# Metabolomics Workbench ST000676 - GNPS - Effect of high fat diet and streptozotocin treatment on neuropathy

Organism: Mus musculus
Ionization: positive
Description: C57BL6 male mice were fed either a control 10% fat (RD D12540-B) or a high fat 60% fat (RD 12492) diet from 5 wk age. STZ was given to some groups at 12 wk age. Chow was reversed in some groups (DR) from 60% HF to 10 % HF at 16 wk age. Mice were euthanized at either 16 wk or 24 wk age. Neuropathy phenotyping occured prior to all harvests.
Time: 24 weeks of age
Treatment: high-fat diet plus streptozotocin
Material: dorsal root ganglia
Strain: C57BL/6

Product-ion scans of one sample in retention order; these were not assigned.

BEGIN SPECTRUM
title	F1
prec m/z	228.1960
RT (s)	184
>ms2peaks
55.057; 53
67.057; 116
69.072; 40
81.071; 105
83.087; 66
93.070; 31
95.086; 225
97.102; 43
109.101; 135
119.085; 35
133.102; 80
137.095; 35
147.118; 48
151.148; 38
175.149; 334
193.157; 227
211.170; 175
228.194; 1000
END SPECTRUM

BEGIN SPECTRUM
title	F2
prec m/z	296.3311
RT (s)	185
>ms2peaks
149.024; 1000
205.086; 168
279.160; 180
296.330; 191
END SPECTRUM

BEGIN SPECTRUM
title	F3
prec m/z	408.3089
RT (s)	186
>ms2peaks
81.020; 90
149.024; 145
164.104; 49
178.119; 47
206.150; 51
220.168; 47
221.175; 462
222.183; 39
248.161; 30
249.174; 31
250.177; 693
266.171; 266
294.168; 28
362.303; 175
391.289; 60
406.295; 146
408.306; 1000
END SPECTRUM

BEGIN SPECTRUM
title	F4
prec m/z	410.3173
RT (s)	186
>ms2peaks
59.065; 358
81.023; 370
88.111; 647
132.138; 1000
207.152; 316
221.178; 653
222.177; 794
222.190; 245
223.185; 246
250.175; 781
251.185; 739
252.184; 523
256.298; 834
268.176; 539
364.324; 209
375.199; 743
393.311; 870
408.302; 831
END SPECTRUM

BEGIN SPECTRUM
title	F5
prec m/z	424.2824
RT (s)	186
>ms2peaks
88.115; 25
146.158; 20
222.122; 70
237.148; 345
239.147; 32
266.148; 156
323.218; 98
337.221; 28
353.320; 28
366.331; 29
389.333; 15
407.319; 23
407.337; 53
407.361; 46
422.259; 46
424.281; 1000
END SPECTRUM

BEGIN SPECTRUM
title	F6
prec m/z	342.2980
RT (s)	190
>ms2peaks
296.297; 125
301.141; 1000
325.308; 47
342.302; 80
END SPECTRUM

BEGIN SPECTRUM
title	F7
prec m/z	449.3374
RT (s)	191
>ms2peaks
59.063; 476
104.992; 65
315.228; 59
367.282; 724
389.259; 198
449.337; 1000
END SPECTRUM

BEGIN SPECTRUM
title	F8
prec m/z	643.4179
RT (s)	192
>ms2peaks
59.062; 77
121.065; 40
256.298; 42
279.159; 78
280.152; 41
301.134; 141
364.397; 40
365.134; 485
365.288; 48
501.266; 28
571.835; 88
583.146; 71
583.212; 41
599.264; 31
625.412; 32
634.907; 615
643.425; 1000
END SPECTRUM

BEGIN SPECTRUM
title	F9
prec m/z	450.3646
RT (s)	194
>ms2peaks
59.063; 213
88.110; 61
104.992; 62
367.275; 64
368.283; 1000
389.254; 61
390.265; 235
415.356; 62
433.365; 41
END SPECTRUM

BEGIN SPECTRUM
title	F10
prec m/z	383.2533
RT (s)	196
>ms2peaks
301.140; 691
309.214; 95
323.224; 1000
341.238; 48
365.316; 52
366.344; 58
383.255; 741
END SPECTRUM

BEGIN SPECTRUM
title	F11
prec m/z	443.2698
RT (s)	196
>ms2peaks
309.210; 794
323.226; 1000
383.248; 341
443.267; 825
END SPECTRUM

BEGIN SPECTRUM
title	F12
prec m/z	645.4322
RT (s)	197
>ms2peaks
301.141; 1000
367.286; 154
END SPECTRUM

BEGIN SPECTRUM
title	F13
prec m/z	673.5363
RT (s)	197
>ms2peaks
282.316; 43
283.329; 58
329.244; 807
367.270; 193
367.288; 148
395.306; 103
613.498; 171
638.468; 65
638.503; 76
673.531; 1000
END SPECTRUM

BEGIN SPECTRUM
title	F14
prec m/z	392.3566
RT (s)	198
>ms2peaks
149.023; 1000
150.026; 479
167.033; 123
168.037; 68
234.204; 70
279.161; 54
280.161; 87
322.310; 52
392.357; 61
END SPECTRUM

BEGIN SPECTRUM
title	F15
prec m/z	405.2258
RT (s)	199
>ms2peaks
59.062; 133
95.087; 74
135.075; 69
163.145; 78
177.161; 101
195.167; 83
213.173; 99
226.181; 102
228.166; 220
229.173; 77
229.199; 70
230.203; 128
241.017; 82
245.187; 189
246.191; 93
323.223; 1000
364.252; 129
388.338; 133
END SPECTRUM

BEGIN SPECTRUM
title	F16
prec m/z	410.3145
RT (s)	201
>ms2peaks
132.135; 388
132.144; 309
149.024; 214
150.027; 434
178.120; 120
207.150; 215
221.169; 200
221.178; 133
222.175; 312
223.181; 313
237.171; 138
250.169; 142
251.183; 545
252.182; 237
268.171; 196
350.337; 112
357.293; 113
393.289; 1000
END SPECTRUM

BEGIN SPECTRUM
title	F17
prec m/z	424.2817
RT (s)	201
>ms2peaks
58.067; 59
59.069; 37
88.118; 23
96.992; 18
140.145; 87
141.147; 43
149.034; 44
222.118; 22
237.149; 397
266.152; 167
310.145; 68
323.226; 436
378.265; 28
407.359; 163
424.282; 1000
END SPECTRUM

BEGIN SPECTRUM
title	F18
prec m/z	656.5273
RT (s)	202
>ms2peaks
133.082; 33
244.197; 22
266.175; 23
270.316; 345
271.320; 183
313.317; 19
415.258; 22
596.377; 78
621.465; 27
639.333; 54
639.432; 54
639.506; 157
651.137; 36
656.528; 1000
END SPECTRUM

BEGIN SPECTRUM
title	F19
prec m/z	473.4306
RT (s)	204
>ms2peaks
59.063; 268
88.113; 852
270.315; 41
301.141; 89
353.227; 92
357.148; 45
361.190; 125
413.265; 1000
414.268; 158
415.265; 59
455.334; 68
455.378; 56
456.330; 96
473.430; 798
END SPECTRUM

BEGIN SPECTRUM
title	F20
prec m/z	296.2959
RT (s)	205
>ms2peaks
149.023; 1000
205.086; 211
279.159; 242
296.295; 76
END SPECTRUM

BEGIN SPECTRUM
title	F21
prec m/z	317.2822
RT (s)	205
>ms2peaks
107.049; 261
128.955; 49
135.078; 215
163.110; 1000
256.962; 92
300.131; 75
END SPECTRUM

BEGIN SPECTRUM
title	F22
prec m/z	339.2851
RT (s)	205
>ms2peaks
59.061; 78
59.079; 97
88.114; 177
98.978; 480
123.109; 140
149.025; 103
158.994; 654
196.945; 236
219.017; 280
219.081; 652
256.137; 134
256.960; 1000
274.970; 209
278.929; 350
278.968; 210
279.049; 280
281.122; 211
283.172; 283
END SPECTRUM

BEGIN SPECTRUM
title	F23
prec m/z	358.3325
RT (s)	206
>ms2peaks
196.909; 44
229.044; 50
256.965; 306
283.256; 41
322.242; 50
323.326; 56
340.357; 45
341.094; 1000
341.255; 62
341.304; 106
END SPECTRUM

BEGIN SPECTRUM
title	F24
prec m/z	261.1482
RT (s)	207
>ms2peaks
54.990; 146
98.976; 1000
99.981; 295
100.969; 66
100.983; 66
140.005; 387
141.039; 389
158.999; 495
159.029; 891
159.040; 248
159.997; 911
160.036; 822
162.084; 250
243.127; 306
END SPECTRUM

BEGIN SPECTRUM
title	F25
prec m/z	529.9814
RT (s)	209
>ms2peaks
140.145; 60
256.260; 242
257.262; 11
377.121; 19
414.263; 15
417.310; 39
473.901; 17
473.921; 116
473.961; 10
529.983; 1000
END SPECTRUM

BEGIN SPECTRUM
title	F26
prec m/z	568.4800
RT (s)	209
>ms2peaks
133.084; 33
284.294; 595
285.168; 108
285.297; 507
327.196; 34
551.448; 287
551.476; 29
568.473; 1000
END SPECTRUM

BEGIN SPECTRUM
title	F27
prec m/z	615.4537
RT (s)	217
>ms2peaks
89.059; 21
133.083; 38
177.110; 30
265.162; 23
309.202; 19
332.292; 128
337.135; 21
337.233; 19
385.366; 35
480.801; 28
495.241; 21
553.189; 19
553.234; 17
580.459; 16
598.438; 41
606.933; 215
607.443; 20
615.454; 1000
END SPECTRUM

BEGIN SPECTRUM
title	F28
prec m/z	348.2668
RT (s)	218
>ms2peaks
86.095; 58
88.113; 54
95.088; 28
96.045; 28
98.984; 71
113.059; 100
168.142; 25
169.081; 37
176.985; 63
177.093; 38
239.231; 59
252.996; 45
292.232; 49
306.193; 33
313.276; 575
331.005; 258
331.287; 281
348.263; 1000
END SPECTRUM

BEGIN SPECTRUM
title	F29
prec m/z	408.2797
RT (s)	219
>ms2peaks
149.024; 1000
167.034; 154
279.157; 123
348.257; 60
391.285; 761
408.282; 105
END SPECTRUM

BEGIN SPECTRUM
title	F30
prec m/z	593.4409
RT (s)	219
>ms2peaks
205.085; 50
279.160; 152
284.293; 1000
284.320; 170
296.329; 384
298.303; 116
310.312; 144
385.367; 46
413.274; 48
533.235; 54
584.919; 127
593.447; 664
END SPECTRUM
